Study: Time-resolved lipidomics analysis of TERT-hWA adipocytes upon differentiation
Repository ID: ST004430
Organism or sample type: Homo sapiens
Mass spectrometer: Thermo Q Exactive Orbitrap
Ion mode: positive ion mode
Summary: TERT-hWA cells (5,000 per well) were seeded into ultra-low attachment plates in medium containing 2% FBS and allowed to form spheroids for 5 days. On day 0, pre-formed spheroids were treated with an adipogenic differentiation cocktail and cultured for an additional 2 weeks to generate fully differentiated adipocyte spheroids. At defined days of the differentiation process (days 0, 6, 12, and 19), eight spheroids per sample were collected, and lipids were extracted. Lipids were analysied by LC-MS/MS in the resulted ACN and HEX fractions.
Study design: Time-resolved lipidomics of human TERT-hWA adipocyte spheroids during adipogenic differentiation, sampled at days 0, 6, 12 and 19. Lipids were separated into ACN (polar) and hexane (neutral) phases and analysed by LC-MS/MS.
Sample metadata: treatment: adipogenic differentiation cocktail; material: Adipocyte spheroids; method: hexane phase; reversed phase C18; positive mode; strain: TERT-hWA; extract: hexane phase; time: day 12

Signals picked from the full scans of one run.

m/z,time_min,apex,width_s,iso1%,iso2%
592.437,8.39,1.7e5,11,46,-
332.332,8.39,7.6e4,25,-,-
585.358,8.39,7.6e4,19,46,-
359.859,8.39,4.0e4,382,-,-
361.857,8.39,2.3e4,57,-,-
569.386,8.43,1.8e5,16,35,-
724.508,8.43,9.9e4,19,49,-
564.430,8.43,9.7e4,16,-,-
592.462,8.43,6.3e4,16,-,-
696.476,8.43,5.2e4,16,-,-
701.432,8.43,3.7e4,11,-,-
274.165,8.43,2.5e4,33,-,-
364.306,8.43,2.1e4,22,-,-
679.450,8.48,5.4e4,22,-,-
285.131,8.48,2.5e4,43,-,-
350.822,8.48,2.3e4,30,-,-
548.526,8.52,6.7e4,16,-,-
461.307,8.52,6.5e4,11,-,-
506.368,8.52,3.3e4,35,-,-
371.885,8.52,2.7e4,78,-,-
283.973,8.52,2.5e4,27,-,-
255.059,8.57,2.2e5,191,-,-
394.405,8.62,7.9e4,11,-,-
404.411,8.62,4.6e4,25,-,-
368.389,8.62,4.1e4,11,-,-
257.100,8.62,3.1e4,38,-,-
322.296,8.62,2.5e4,35,-,-
1194.821,8.66,2.4e5,14,95,38
608.469,8.66,2.1e5,11,42,-
506.401,8.66,1.5e5,11,-,-
497.259,8.71,3.1e4,170,-,-
434.781,8.71,2.7e4,27,-,-
481.474,8.75,4.7e4,27,-,-
534.453,8.75,4.3e4,35,-,-
381.342,8.75,2.9e4,46,-,-
526.532,8.75,2.9e4,16,-,-
383.332,8.80,7.7e4,16,-,-
511.377,8.80,4.6e4,27,-,-
489.395,8.80,4.2e4,33,-,-
400.903,8.80,3.0e4,127,-,-
392.796,8.80,2.6e4,63,-,-
398.890,8.80,2.5e4,49,-,-
422.343,8.84,2.1e5,11,32,-
261.110,8.84,5.1e4,301,-,-
274.165,8.84,2.9e4,33,-,-
362.217,8.84,2.5e4,43,-,-
319.285,8.89,2.8e4,49,-,-
267.232,8.89,2.4e4,13,-,-
499.290,8.93,4.9e4,13,-,-
777.814,8.93,2.7e4,57,-,-
733.448,8.98,6.1e4,11,-,-
313.236,9.02,2.6e4,22,-,-
924.272,9.07,2.2e5,11,83,75
740.766,9.07,3.8e4,208,-,-
316.249,9.07,3.0e4,41,-,-
283.176,9.07,2.6e4,57,-,-
652.450,9.11,3.0e5,11,41,-
624.419,9.11,1.4e5,11,-,-
607.392,9.11,1.2e5,11,-,-
629.373,9.11,1.0e5,13,-,-
708.513,9.11,4.1e4,11,-,-
365.346,9.11,2.6e4,13,-,-
680.482,9.11,2.2e4,11,-,-
458.862,9.11,2.0e4,30,-,-
504.500,9.15,5.9e4,19,-,-
393.287,9.15,2.5e4,35,-,-
569.401,9.20,2.2e5,11,-,-
586.425,9.20,1.9e5,11,42,-
614.458,9.20,1.8e5,11,42,-
713.457,9.20,1.6e5,46,54,-
631.497,9.20,1.6e5,14,-,-
552.790,9.20,2.6e4,43,-,-
575.408,9.25,2.8e5,11,35,-
533.419,9.25,2.2e5,14,34,-
582.510,9.25,1.3e5,11,-,-
586.441,9.25,9.6e4,14,-,-
528.463,9.25,8.6e4,16,-,-
482.288,9.25,3.4e4,165,-,-
288.254,9.25,2.6e4,52,-,-
760.202,9.29,6.0e4,14,64,-
503.410,9.29,4.1e4,32,-,-
399.179,9.29,3.0e4,135,-,-
330.264,9.29,2.9e4,78,-,-
609.335,9.34,4.2e5,11,41,-
738.523,9.34,4.2e5,14,50,-
647.423,9.34,2.8e5,14,48,-
544.458,9.34,1.9e5,19,41,-
710.492,9.34,1.6e5,8,-,-
610.409,9.34,1.4e5,11,-,-
672.500,9.34,1.1e5,11,-,-
715.445,9.34,1.0e5,11,-,-
572.489,9.34,9.3e4,16,35,-
602.422,9.34,7.6e4,11,-,-
565.388,9.34,5.1e4,19,-,-
659.486,9.34,4.1e4,24,-,-
348.991,9.34,3.8e4,162,-,-
640.588,9.38,4.5e4,24,-,-
548.468,9.38,3.9e4,38,-,-
480.159,9.38,2.6e4,43,-,-
466.877,9.38,2.4e4,73,-,-
700.235,9.43,3.2e5,16,68,49
525.393,9.43,3.7e4,35,-,-
319.285,9.43,2.7e4,30,-,-
311.147,9.43,2.6e4,89,-,-
698.793,9.47,2.3e4,30,-,-
565.819,9.52,2.8e4,22,-,-
282.835,9.52,2.7e4,21,-,-
544.894,9.52,2.6e4,30,-,-
351.100,9.56,1.2e5,277,-,-
329.158,9.56,2.2e4,24,-,-
271.033,9.60,7.5e4,181,-,-
557.446,9.60,3.4e4,162,-,-
328.249,9.60,2.5e4,27,-,-
429.844,9.65,3.1e4,162,-,-
383.331,9.69,4.3e4,16,-,-
287.155,9.69,2.9e4,87,-,-
337.235,9.69,2.8e4,75,-,-
433.366,9.69,2.7e4,13,-,-
375.067,9.69,2.4e4,62,-,-
582.863,9.69,2.2e4,21,-,-
575.429,9.74,4.5e4,16,-,-
585.450,9.74,4.2e4,27,-,-
572.848,9.74,3.6e4,269,-,-
525.301,9.78,8.2e4,11,-,-
540.412,9.78,7.7e4,37,-,-
336.129,9.78,6.5e4,173,-,-
350.988,9.78,3.3e4,167,-,-
260.194,9.78,3.1e4,124,-,-
385.347,9.83,1.9e5,16,29,-
606.510,9.83,4.3e4,11,-,-
598.506,9.83,3.1e4,13,-,-
316.249,9.83,2.5e4,37,-,-
265.143,9.83,2.3e4,24,-,-
476.906,9.87,3.3e4,151,-,-
267.121,9.87,3.2e4,95,-,-
285.131,9.87,2.9e4,40,-,-
391.108,9.87,2.8e4,119,-,-
539.408,9.92,1.7e5,40,-,-
601.445,9.92,1.1e5,22,41,-
580.495,9.92,7.6e4,14,-,-
460.473,9.92,5.5e4,22,-,-
555.382,9.92,5.0e4,37,-,-
703.548,9.92,4.6e4,19,-,-
563.822,9.92,4.4e4,304,-,-
340.931,9.92,4.1e4,315,-,-
752.792,9.92,4.1e4,245,-,-
484.801,9.92,2.4e4,22,-,-
596.490,9.96,1.8e5,19,36,-
517.426,9.96,1.7e5,35,36,-
562.484,9.96,1.4e5,40,38,-
692.481,9.96,1.1e5,11,50,-
647.424,9.96,8.7e4,24,39,-
624.521,9.96,7.7e4,19,42,-
360.363,9.96,5.2e4,22,-,-
617.418,9.96,4.4e4,16,-,-
698.593,9.96,3.4e4,32,-,-
288.254,9.96,2.9e4,43,-,-
400.234,9.96,2.9e4,38,-,-
699.797,9.96,2.7e4,146,-,-
322.295,9.96,2.6e4,32,-,-
385.154,9.96,2.2e4,32,-,-
1070.652,10.01,3.0e5,11,73,-
1047.576,10.01,1.8e5,11,-,-
513.301,10.01,1.7e5,11,-,-
558.359,10.01,1.6e5,11,-,-
1063.551,10.01,1.6e5,11,-,-
441.789,10.01,4.9e4,234,-,-
896.799,10.01,4.4e4,170,-,-
252.998,10.01,3.3e4,194,-,-
253.142,10.01,2.4e4,54,-,-
999.291,10.05,1.5e5,11,80,49
998.290,10.05,1.4e5,11,-,-
661.481,10.05,8.0e4,11,-,-
283.176,10.05,3.1e4,51,-,-
567.892,10.05,3.0e4,19,-,-
366.264,10.05,2.9e4,54,-,-
392.374,10.05,2.9e4,48,-,-
274.165,10.05,2.7e4,56,-,-
713.534,10.10,9.5e4,21,58,-
687.519,10.10,4.8e4,27,-,-
709.581,10.10,4.7e4,16,-,-
288.956,10.10,3.8e4,151,-,-
331.223,10.10,3.7e4,277,-,-
688.522,10.10,3.7e4,38,-,-
682.563,10.10,3.7e4,27,-,-
808.552,10.14,1.8e5,19,56,20
836.584,10.14,1.2e5,16,53,-
335.126,10.19,2.9e5,299,-,-
554.563,10.19,2.1e5,19,34,-
531.487,10.19,2.0e5,16,32,-
317.115,10.19,9.2e4,274,-,-
569.400,10.19,5.3e4,32,-,-
791.493,10.19,5.0e4,11,-,-
906.828,10.19,2.9e4,40,-,-
588.406,10.23,3.3e5,13,41,-
673.503,10.23,4.9e4,16,-,-
274.172,10.23,3.0e4,97,-,-
553.424,10.27,2.8e5,32,39,-
622.505,10.27,5.7e4,13,-,-
760.523,10.27,4.9e4,13,-,-
542.515,10.27,3.9e4,38,-,-
765.478,10.27,3.9e4,11,-,-
349.061,10.27,3.7e4,148,-,-
408.311,10.27,3.2e4,62,-,-
271.153,10.27,2.8e4,70,-,-
742.762,10.27,2.8e4,13,-,-
393.316,10.32,3.7e5,13,30,-
337.253,10.32,1.1e5,11,-,-
635.445,10.32,8.5e4,11,-,-
736.609,10.32,8.1e4,32,50,-
686.552,10.32,7.4e4,11,-,-
519.440,10.32,7.2e4,40,49,-
309.204,10.32,5.7e4,245,-,-
514.484,10.32,5.1e4,30,-,-
548.505,10.32,5.1e4,24,-,-
338.255,10.32,4.9e4,11,-,-
269.075,10.32,4.5e4,181,-,-
436.858,10.32,3.6e4,234,-,-
313.162,10.32,3.0e4,151,-,-
302.233,10.32,3.0e4,151,-,-
964.787,10.32,2.8e4,51,-,-
576.500,10.36,2.5e5,32,42,-
518.458,10.36,9.0e4,16,-,-
696.578,10.36,8.7e4,14,-,-
495.834,10.36,4.6e4,347,-,-
293.173,10.36,3.9e4,280,-,-
352.248,10.36,3.8e4,183,-,-
352.234,10.36,3.4e4,183,-,-
468.891,10.36,2.6e4,59,-,-
369.352,10.41,4.2e5,14,32,-
492.442,10.41,4.1e5,14,36,-
497.397,10.41,3.6e5,14,41,-
632.526,10.41,1.7e5,11,-,-
490.426,10.41,1.5e5,16,35,-
520.474,10.41,1.1e5,11,-,-
528.499,10.41,6.0e4,22,-,-
257.136,10.41,5.1e4,307,-,-
702.537,10.41,4.8e4,51,-,-
263.082,10.41,4.8e4,466,-,-
813.508,10.41,4.2e4,21,-,-
271.116,10.41,4.2e4,189,-,-
414.313,10.41,4.1e4,94,-,-
299.147,10.41,3.9e4,280,-,-
310.913,10.41,3.8e4,320,-,-
562.541,10.41,3.7e4,14,-,-
762.821,10.41,3.2e4,159,-,-
281.165,10.41,3.0e4,70,-,-
637.481,10.45,1.7e5,11,-,-
717.452,10.45,9.9e4,11,-,-
590.515,10.45,6.7e4,11,-,-
324.275,10.45,4.3e4,146,-,-
651.868,10.45,4.1e4,224,-,-
332.207,10.45,4.0e4,277,-,-
269.136,10.45,4.0e4,194,-,-
380.280,10.45,3.9e4,283,-,-
388.255,10.45,3.8e4,310,-,-
251.128,10.45,3.6e4,288,-,-
270.978,10.45,3.2e4,148,-,-
577.424,10.50,3.8e5,11,-,-
285.242,10.50,7.2e4,29,-,-
428.199,10.50,4.9e4,358,-,-
514.876,10.50,4.2e4,277,-,-
335.222,10.50,4.0e4,339,-,-
311.258,10.54,3.5e5,13,-,-
547.472,10.54,3.0e5,11,34,-
585.448,10.54,1.4e5,22,-,-
655.453,10.54,1.3e5,11,-,-
521.456,10.54,8.3e4,19,-,-
389.346,10.54,3.4e4,75,-,-
580.494,10.59,1.8e5,22,46,-
818.782,10.59,6.6e4,264,-,-
578.375,10.59,6.2e4,16,-,-
607.391,10.63,3.7e5,13,53,-
750.523,10.63,3.7e5,16,53,-
796.563,10.63,1.9e5,19,58,-
721.507,10.63,1.6e5,21,-,-
707.494,10.63,1.5e5,11,-,-
749.538,10.63,1.2e5,11,-,-
271.227,10.63,7.6e4,41,-,-
299.258,10.63,7.3e4,86,-,-
368.871,10.63,6.5e4,24,-,-
513.420,10.63,5.7e4,184,-,-
495.215,10.63,4.9e4,13,-,-
708.576,10.68,4.3e5,19,56,-
792.606,10.68,4.2e5,16,66,-
745.491,10.68,3.4e5,16,46,-
708.563,10.68,3.1e5,16,60,-
821.410,10.68,2.5e5,13,-,-
777.569,10.68,1.9e5,13,-,-
743.391,10.68,1.7e5,13,-,-
784.525,10.68,1.6e5,19,69,-
706.494,10.68,1.3e5,13,-,-
957.384,10.68,1.2e5,13,-,-
889.396,10.68,1.2e5,13,-,-
974.810,10.68,7.0e4,49,-,-
283.226,10.68,5.6e4,27,-,-
443.335,10.68,5.1e4,51,-,-
288.181,10.68,4.4e4,412,-,-
819.530,10.72,2.5e5,21,50,-
1075.712,10.72,2.0e5,21,59,-
663.546,10.72,1.6e5,13,-,-
378.901,10.72,9.0e4,400,-,-
750.794,10.72,8.6e4,553,-,-
462.147,10.72,8.1e4,75,-,-
835.523,10.72,6.8e4,16,-,-
421.889,10.72,5.9e4,32,-,-
709.826,10.72,5.8e4,318,-,-
627.478,10.77,3.2e5,11,37,-
284.910,10.77,2.6e5,766,-,-
342.869,10.77,1.9e5,443,-,-
300.896,10.77,1.7e5,643,-,-
274.882,10.77,1.0e5,753,-,-
264.929,10.77,9.2e4,489,-,-
446.888,10.77,8.9e4,430,-,-
400.828,10.77,8.6e4,197,-,-
468.816,10.77,7.5e4,485,-,-
427.847,10.77,7.2e4,506,-,-
768.635,10.77,7.1e4,16,-,-
670.150,10.77,6.7e4,14,-,-
276.879,10.77,5.4e4,192,-,-
381.341,10.77,5.0e4,43,-,-
272.945,10.77,4.5e4,426,-,-
608.526,10.81,2.3e5,30,44,-
546.832,10.81,1.7e5,721,-,-
504.860,10.81,6.2e4,67,-,-
393.288,10.81,5.0e4,30,-,-
285.298,10.81,4.6e4,122,-,-
674.775,10.81,4.5e4,70,-,-
849.602,10.86,9.3e4,14,-,-
536.803,10.86,6.1e4,423,-,-
528.499,10.86,5.0e4,16,-,-
545.458,10.86,3.5e4,16,-,-
613.481,10.90,1.8e5,24,-,-
614.484,10.90,1.7e5,86,-,-
566.479,10.90,7.9e4,14,-,-
571.435,10.90,4.1e4,19,-,-
629.456,10.95,3.7e5,14,54,-
533.456,10.95,7.1e4,11,-,-
886.768,10.95,4.1e4,67,-,-
329.230,10.95,3.6e4,22,-,-
1073.310,10.99,1.4e5,8,85,-
429.261,10.99,3.4e4,46,-,-
731.467,11.04,3.4e5,13,55,-
550.218,11.04,2.2e5,13,49,-
576.557,11.04,4.5e4,16,-,-
560.471,11.08,3.0e5,14,38,25
553.370,11.08,1.5e5,11,-,-
518.515,11.08,6.3e4,22,-,-
572.488,11.08,5.4e4,21,-,-
628.501,11.08,5.0e4,100,-,-
513.371,11.08,4.0e4,54,-,-
276.217,11.08,3.4e4,54,-,-
422.290,11.08,3.4e4,27,-,-
313.162,11.08,3.4e4,56,-,-
318.228,11.08,3.1e4,19,-,-
286.274,11.08,3.0e4,30,-,-
626.535,11.13,3.4e5,27,34,-
619.434,11.13,1.9e5,30,41,-
560.502,11.13,1.8e5,13,41,-
538.520,11.13,1.6e5,13,-,-
515.413,11.13,8.6e4,11,-,-
567.439,11.13,7.3e4,27,-,-
590.516,11.13,5.4e4,22,-,-
634.541,11.13,5.0e4,11,-,-
563.822,11.13,4.7e4,65,-,-
639.496,11.13,3.6e4,11,-,-
368.265,11.13,3.4e4,19,-,-
326.342,11.13,2.8e4,30,-,-
328.321,11.17,4.1e4,65,-,-
334.837,11.17,4.0e4,57,-,-
293.173,11.17,3.8e4,54,-,-
601.479,11.22,6.4e4,19,-,-
596.526,11.22,6.1e4,11,-,-
434.781,11.22,3.5e4,51,-,-
265.180,11.22,3.2e4,43,-,-
575.465,11.26,7.3e4,11,-,-
689.535,11.26,4.6e4,11,-,-
684.579,11.26,3.8e4,16,-,-
278.269,11.26,3.5e4,27,-,-
406.330,11.26,3.4e4,32,-,-
311.147,11.26,3.1e4,30,-,-
286.202,11.26,2.9e4,11,-,-
504.361,11.31,2.3e5,307,34,-
764.640,11.31,1.9e5,21,56,-
757.539,11.31,1.9e5,21,47,-
380.280,11.31,3.5e4,27,-,-
285.131,11.31,3.1e4,24,-,-
281.165,11.31,3.0e4,29,-,-
715.549,11.35,3.5e5,24,47,13
283.175,11.35,4.1e4,32,-,-
277.216,11.35,4.0e4,11,-,-
710.594,11.40,3.1e5,24,48,12
520.474,11.40,2.1e5,13,39,-
548.505,11.40,1.4e5,16,41,-
541.403,11.40,1.2e5,11,-,-
731.523,11.40,1.0e5,24,44,-
801.575,11.40,8.6e4,13,-,-
801.622,11.40,8.1e4,21,45,-
256.176,11.40,6.0e4,119,-,-
257.100,11.40,3.3e4,65,-,-
